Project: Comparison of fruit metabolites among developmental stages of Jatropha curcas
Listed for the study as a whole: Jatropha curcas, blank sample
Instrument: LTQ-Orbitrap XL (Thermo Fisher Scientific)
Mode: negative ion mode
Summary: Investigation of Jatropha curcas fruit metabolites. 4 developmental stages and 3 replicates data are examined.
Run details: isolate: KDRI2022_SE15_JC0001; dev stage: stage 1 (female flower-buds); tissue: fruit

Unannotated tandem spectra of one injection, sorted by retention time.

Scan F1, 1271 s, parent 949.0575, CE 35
# 30-100%
912.7549	930.7773
# 10-30%
902.8753
# 0-10%
299.0440	600.9308	885.1251	894.9199

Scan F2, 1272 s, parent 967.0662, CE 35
# 30-100%
934.2603	935.0713	948.8840
# 10-30%
301.0393
# 0-10%
301.9799	303.1154	463.0934	579.2139	611.2028	614.4455	615.1348	631.8037	633.1912	879.1925	887.1723	904.9440	933.2706	948.1640

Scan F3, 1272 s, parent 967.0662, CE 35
# 30-100%
934.7766
# 10-30%
301.1057	935.8667	948.7881	949.6965
# 0-10%
300.2318	302.3188	445.1039	446.7030	633.0806	904.2424	906.0248

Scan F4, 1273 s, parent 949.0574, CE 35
# 30-100%
912.8748	930.7178
# 0-10%
299.0878	884.9198	886.9033	894.6883	902.8881	912.2163

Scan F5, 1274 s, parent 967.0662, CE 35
# 30-100%
934.8970
# 10-30%
301.0568	933.6501	948.4502	949.1133
# 0-10%
298.8685	302.1173	433.1638	462.8835	613.9511	614.8979	633.0039	664.9183	781.3572	784.2643	899.1047	921.9175	922.8008

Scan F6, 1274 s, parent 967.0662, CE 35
# 30-100%
934.8368	935.8841	948.8599	949.9106
# 10-30%
301.1271	933.9421
# 0-10%
316.7743	445.3092	447.3867	571.2370	614.5581	632.7022	634.1544	888.1232	904.7542	905.8177	922.7327	924.9175

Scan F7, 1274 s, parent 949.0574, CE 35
# 30-100%
912.8402	930.7741
# 0-10%
299.0495	601.1251	885.1579	894.7407	902.8340

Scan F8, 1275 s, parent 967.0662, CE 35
# 30-100%
934.3414	935.0128	948.9549
# 10-30%
300.9555	303.1009	904.8627	922.7502	930.8674
# 0-10%
318.2794	461.2742	464.9408	614.1646	633.2938	737.0064	752.7206	842.7637	886.9583	916.9969

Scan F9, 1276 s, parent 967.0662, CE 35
# 30-100%
934.7755	948.7845	949.8559
# 10-30%
905.8643	935.7173
# 0-10%
275.0415	301.1311	301.9886	469.0628	515.3197	589.3287	633.5396	767.0573	781.4078	905.1780	920.9278	923.1685	936.3174

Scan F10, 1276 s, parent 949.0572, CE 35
# 30-100%
912.7580	930.6824
# 0-10%
299.0857	594.9615	884.8384	894.8335	902.9022

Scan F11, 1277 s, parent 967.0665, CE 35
# 30-100%
934.8851	948.7168
# 10-30%
301.3045	905.1675	923.0984
# 0-10%
300.6942	302.0761	463.1104	615.1539	632.5479	736.7499	753.0455	763.7997	768.7513	814.7866	860.3221	891.0309	916.8839

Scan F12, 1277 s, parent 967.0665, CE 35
# 30-100%
301.0981	905.9887	934.8782	948.8337	949.8314
# 10-30%
904.9550	923.7816	935.9553
# 0-10%
302.0455	303.2516	886.5165	887.5370	891.3255	906.8469	923.0687	933.4560	950.5200	957.5482

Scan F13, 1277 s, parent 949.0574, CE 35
# 30-100%
912.8889	930.7187
# 10-30%
912.2781
# 0-10%
299.1036	601.2255	884.9731	902.8591

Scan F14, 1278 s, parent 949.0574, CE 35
# 30-100%
913.8605	931.1471	931.8547
# 10-30%
913.1208
# 0-10%
298.9957	300.1364	602.1793	869.9094	885.8365	887.8422	895.9088	903.9973	930.2415

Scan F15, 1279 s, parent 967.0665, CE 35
# 30-100%
935.0005	948.7877
# 10-30%
301.1385	633.2219	904.8535	921.0309	923.2999	934.3355
# 0-10%
302.0875	447.1749	482.0192	527.1404	618.2130	664.7875	730.1372	922.3693	930.8108	937.2755

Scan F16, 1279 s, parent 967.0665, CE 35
# 30-100%
934.8383	948.8118	950.0031
# 10-30%
302.0004	887.0651	904.9588	905.9318	923.3294	930.3760	931.9979	936.0164
# 0-10%
300.9900	460.9639	595.4445	632.8880	931.3066	933.8466	942.4114

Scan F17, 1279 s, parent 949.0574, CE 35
# 30-100%
912.8643	930.6967
# 0-10%
298.9940	301.0787	600.9625	884.9451	902.6588

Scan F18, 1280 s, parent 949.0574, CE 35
# 30-100%
913.8961	931.7788
# 10-30%
913.0179	931.0311
# 0-10%
299.0767	300.1086	886.0186	903.2957	903.9890

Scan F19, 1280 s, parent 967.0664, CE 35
# 30-100%
934.9609	948.6678
# 10-30%
301.0533	887.1111	904.9711	936.3282
# 0-10%
303.1753	416.0274	445.8778	473.5145	516.9652	667.1463	685.4028	916.9980	924.4610	927.3255	942.8398	947.9045

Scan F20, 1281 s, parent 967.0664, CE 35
# 30-100%
905.9378	934.7117	948.8898	949.7898
# 10-30%
301.0018	886.8140	905.0803	916.5132	917.8622	923.0638	946.4240
# 0-10%
651.2548	690.1802	887.8085	903.6844	923.9747	935.7070	952.0459

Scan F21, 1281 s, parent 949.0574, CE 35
# 30-100%
912.7073	930.7147
# 0-10%
299.0807	601.0823	885.0118	902.8523

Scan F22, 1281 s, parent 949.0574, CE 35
# 30-100%
913.8255	930.9958	931.8123
# 10-30%
913.0860
# 0-10%
299.0154	300.0772	869.7203	885.7858	895.8762	903.2607	904.0530

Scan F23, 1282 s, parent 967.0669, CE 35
# 30-100%
935.1004	948.7095
# 10-30%
301.1735	520.9333	625.4786	805.3006	877.1480	916.9706	934.4757
# 0-10%
302.0961	405.3298	530.9429	571.0521	855.9570	905.1422	930.5792	949.5671	951.9926

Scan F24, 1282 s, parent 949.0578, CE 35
# 30-100%
912.7916	930.7186
# 0-10%
298.9377	601.1559	884.8479	895.0348	903.0176

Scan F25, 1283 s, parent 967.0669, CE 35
# 30-100%
905.8978	935.0092	948.8748	949.7779
# 10-30%
301.0379	905.0786	923.4875
# 0-10%
303.0906	613.9218	627.8744	644.9175	654.6750	799.1824	814.1559	829.1143	906.9274	918.1918	930.5163

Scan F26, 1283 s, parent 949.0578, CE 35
# 30-100%
913.9449	931.1297	931.8330
# 10-30%
912.9612
# 0-10%
299.0963	300.0783	602.1425	895.9209	903.9142

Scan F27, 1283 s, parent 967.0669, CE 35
# 30-100%
950.7604
# 10-30%
570.5396	784.7415	925.0689	948.9046
# 0-10%
603.2388	612.9578	678.4038	679.1705	816.8341	837.3513	878.9074	914.7027

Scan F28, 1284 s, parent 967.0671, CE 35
# 30-100%
934.7795	948.8354
# 10-30%
301.0514	597.1694	757.1918	829.1431	904.8242	930.7897
# 0-10%
302.1135	446.4028	509.3438	559.2020	633.2061	694.3969	799.0623	887.0179	920.7770	942.7213

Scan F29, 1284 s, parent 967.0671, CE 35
# 30-100%
905.9196	934.7745	948.8127	949.7148
# 10-30%
644.7178	904.6171	922.9720	924.1240
# 0-10%
299.2163	302.0682	531.3355	569.4641	635.2028	847.5151	888.1697	932.0926	951.1362	952.4702

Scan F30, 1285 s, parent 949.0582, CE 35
# 30-100%
912.8179	930.8113
# 0-10%
299.0808	600.9658	884.8696	902.9584	912.1767
